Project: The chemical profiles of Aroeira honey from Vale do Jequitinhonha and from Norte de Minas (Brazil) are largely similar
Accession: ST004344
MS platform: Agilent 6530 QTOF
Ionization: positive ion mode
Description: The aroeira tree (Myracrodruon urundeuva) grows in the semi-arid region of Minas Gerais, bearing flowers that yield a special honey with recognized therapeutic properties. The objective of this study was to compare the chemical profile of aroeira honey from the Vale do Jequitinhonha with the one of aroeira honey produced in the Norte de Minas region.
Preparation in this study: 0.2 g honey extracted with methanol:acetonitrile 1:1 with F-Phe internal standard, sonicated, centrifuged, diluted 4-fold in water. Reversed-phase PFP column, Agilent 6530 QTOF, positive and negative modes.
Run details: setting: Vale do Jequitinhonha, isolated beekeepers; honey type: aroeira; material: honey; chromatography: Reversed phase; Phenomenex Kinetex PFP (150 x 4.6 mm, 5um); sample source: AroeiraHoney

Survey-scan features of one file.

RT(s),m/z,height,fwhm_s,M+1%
70,508.826,1.7e3,2,-
71,441.801,1.5e3,12,-
71,203.053,2.6e3,23,-
72,116.930,1.6e3,3,-
72,273.184,1.5e3,4,-
72,331.320,1.4e3,21,-
72,250.089,1.3e3,4,-
72,309.122,1.1e3,16,-
73,391.285,4.5e3,55,-
73,120.956,1.5e3,4,-
74,167.034,2.0e3,29,-
74,392.288,1.7e3,20,-
74,223.065,1.1e3,6,-
75,302.147,1.8e3,5,-
75,382.147,1.8e3,8,-
75,250.085,1.7e3,11,-
77,121.100,1.2e3,7,-
78,110.009,1.6e3,12,-
78,419.316,1.5e3,28,-
78,111.044,1.6e3,21,-
78,234.148,1.2e3,7,-
79,371.316,1.5e3,10,-
79,109.945,2.2e3,4,-
79,122.966,2.2e3,5,-
80,121.029,4.3e3,5,11
80,122.096,3.7e3,3,-
80,279.159,2.6e3,39,-
80,129.055,1.5e3,17,-
80,329.172,1.5e3,6,-
80,315.158,1.1e3,4,-
80,161.060,3.6e3,26,-
80,393.295,1.6e3,7,-
80,107.070,1.5e3,5,-
81,109.101,1.6e3,5,-
81,113.060,1.4e3,5,-
81,213.184,1.3e3,8,-
81,105.033,1.6e3,16,-
81,112.956,1.5e3,18,-
82,273.186,1.6e3,22,-
82,152.059,1.2e3,3,-
82,141.958,1.5e3,12,-
83,109.029,2.3e3,12,-
83,179.070,1.8e3,18,-
83,244.941,1.5e3,14,-
83,371.317,1.4e3,19,38
83,151.033,1.1e3,8,-
83,393.297,1.7e3,24,-
83,338.343,1.3e3,5,-
84,110.071,2.4e3,5,-
84,114.068,1.1e3,3,-
85,127.039,2.0e3,17,-
85,250.087,1.4e3,8,-
86,273.221,1.1e3,15,-
87,122.097,3.4e3,3,-
87,109.944,1.6e3,3,-
87,218.931,1.1e3,8,-
87,382.148,1.6e3,14,-
88,104.009,1.7e3,16,-
91,118.086,2.4e3,54,-
91,193.931,1.3e3,18,-
92,240.943,2.5e3,65,-
92,203.054,1.9e3,5,-
93,445.797,1.2e3,16,-
93,129.054,1.1e3,6,-
94,149.060,1.6e3,4,-
94,154.974,1.1e3,14,-
95,138.964,3.8e3,48,-
95,137.964,1.5e3,13,-
96,414.271,1.7e3,31,-
96,112.955,1.4e3,12,-
97,109.943,2.7e3,3,-
97,122.966,2.5e3,11,-
97,234.149,1.7e3,25,-
97,193.930,1.7e3,32,-
98,122.097,2.9e3,3,-
98,125.928,1.7e3,3,-
98,124.040,1.3e3,4,-
98,151.030,1.1e3,14,-
99,113.060,1.3e3,4,-
99,297.239,1.6e3,6,-
100,315.155,1.4e3,5,-
100,154.976,1.1e3,11,-
101,242.944,4.9e3,64,-
102,122.097,2.4e3,3,-
102,297.243,1.6e3,9,26
102,329.172,1.4e3,18,-
102,142.906,1.1e3,5,-
103,109.944,1.5e3,3,-
103,106.972,1.3e3,14,-
104,414.267,1.1e3,7,-
105,244.941,1.8e3,50,-
105,441.801,1.1e3,8,-
106,309.122,1.1e3,20,-
106,241.944,2.2e3,57,-
106,216.943,1.1e3,7,-
108,297.239,1.9e3,5,-
108,109.944,1.6e3,5,-
110,198.934,1.1e3,5,-
110,382.148,1.6e3,33,-
110,168.951,1.1e3,9,-
